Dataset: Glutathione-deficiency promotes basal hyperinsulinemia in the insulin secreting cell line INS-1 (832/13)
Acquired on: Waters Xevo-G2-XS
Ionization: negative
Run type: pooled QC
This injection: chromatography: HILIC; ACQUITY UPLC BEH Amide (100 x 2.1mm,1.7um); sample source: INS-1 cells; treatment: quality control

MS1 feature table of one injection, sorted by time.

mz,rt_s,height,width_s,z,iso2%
522.980,426,1.3e4,3,1,-
306.049,426,9.1e3,3,-,-
280.022,426,7.1e3,2,-,-
323.355,427,2.2e4,3,1,-
647.323,427,2.2e4,1,-,-
615.120,427,1.5e4,2,1,-
463.015,427,1.4e4,1,-,-
111.007,427,6.9e3,3,-,-
504.974,427,5.9e3,3,1,-
833.753,427,5.5e3,3,3,-
401.005,427,7.8e4,4,1,-
382.995,427,7.7e4,4,1,-
535.035,427,1.3e4,2,1,-
478.986,427,8.3e3,3,-,-
85.028,427,5.8e3,3,-,-
584.267,427,1.6e4,4,2,-
537.094,427,9.4e3,3,-,-
1169.548,428,5.0e4,2,1,16
563.123,428,2.4e4,2,1,-
365.121,428,1.9e4,2,1,-
248.973,428,8.6e3,9,-,-
294.082,428,9.2e4,2,1,2
308.099,428,3.7e4,2,1,-
237.090,428,1.9e4,2,-,-
133.012,428,1.6e4,2,-,-
487.098,428,1.6e4,2,1,-
132.029,428,1.2e4,2,-,-
538.153,428,1.0e4,2,-,-
306.075,428,8.1e3,1,-,-
477.188,428,7.0e3,2,-,-
146.044,428,6.4e3,2,-,-
434.140,428,6.4e3,2,-,-
569.098,428,5.5e3,2,-,-
307.114,428,5.4e3,2,-,-
624.082,428,2.4e4,3,1,-
378.025,428,1.4e4,2,-,-
406.091,428,1.3e4,2,-,-
136.963,428,1.1e4,3,-,-
395.130,428,1.1e4,2,1,-
377.068,428,6.9e3,3,-,-
416.028,428,6.9e3,2,-,-
642.134,428,6.5e3,2,1,-
604.057,428,6.4e4,1,1,-
398.014,428,3.9e4,2,-,-
389.049,428,3.8e4,1,-,-
619.070,428,2.8e4,1,1,-
154.027,428,2.7e4,2,-,-
480.973,428,1.3e4,2,1,-
606.641,428,1.2e4,1,-,-
622.068,428,9.4e3,1,1,-
380.014,428,8.7e3,2,-,-
374.845,429,7.6e3,2,-,-
98.954,429,9.7e3,3,-,-
79.956,429,5.8e3,3,-,-
296.869,429,4.3e4,17,-,-
240.895,429,3.8e4,7,-,-
239.898,429,1.5e4,5,-,-
299.650,429,7.6e3,3,2,-
622.293,429,5.8e3,2,1,-
174.946,430,6.9e4,17,-,-
239.173,430,5.7e4,8,-,-
216.928,430,2.1e4,7,-,-
338.915,430,7.3e3,8,1,-
600.559,430,6.0e3,2,-,-
198.917,430,2.3e4,6,-,-
634.745,430,2.1e4,2,1,12
554.779,430,1.9e4,2,-,-
220.879,430,1.1e4,8,-,-
394.846,430,1.1e4,6,-,-
652.757,430,1.1e4,2,1,13
237.901,430,8.8e3,2,-,-
456.804,430,5.7e3,3,-,-
698.286,430,5.5e3,2,-,-
278.948,430,9.4e4,4,1,-
280.849,430,5.7e4,3,-,-
415.051,430,3.4e4,2,-,-
376.835,430,1.9e4,4,-,-
259.020,430,1.8e4,3,-,-
418.881,430,1.6e4,3,1,-
426.817,430,1.4e4,2,-,-
232.925,430,1.1e4,3,-,-
358.824,430,7.8e3,3,1,-
415.217,430,7.6e3,2,-,-
438.791,430,6.0e3,3,-,-
444.953,430,5.7e3,2,-,-
474.811,431,1.9e4,4,-,-
497.101,431,6.5e3,2,1,-
527.903,431,3.3e4,3,1,7
177.175,431,2.9e4,3,-,-
156.935,431,9.0e3,7,-,-
218.890,431,9.0e3,4,-,-
649.826,431,6.1e3,3,1,20
322.045,431,8.3e4,3,-,-
290.087,431,4.4e4,3,-,-
318.860,431,3.4e4,3,-,-
509.986,431,3.3e4,3,1,6
613.392,431,1.4e4,2,-,-
331.950,431,1.3e4,2,-,-
329.987,431,1.3e4,3,-,-
447.937,431,9.9e3,3,1,20
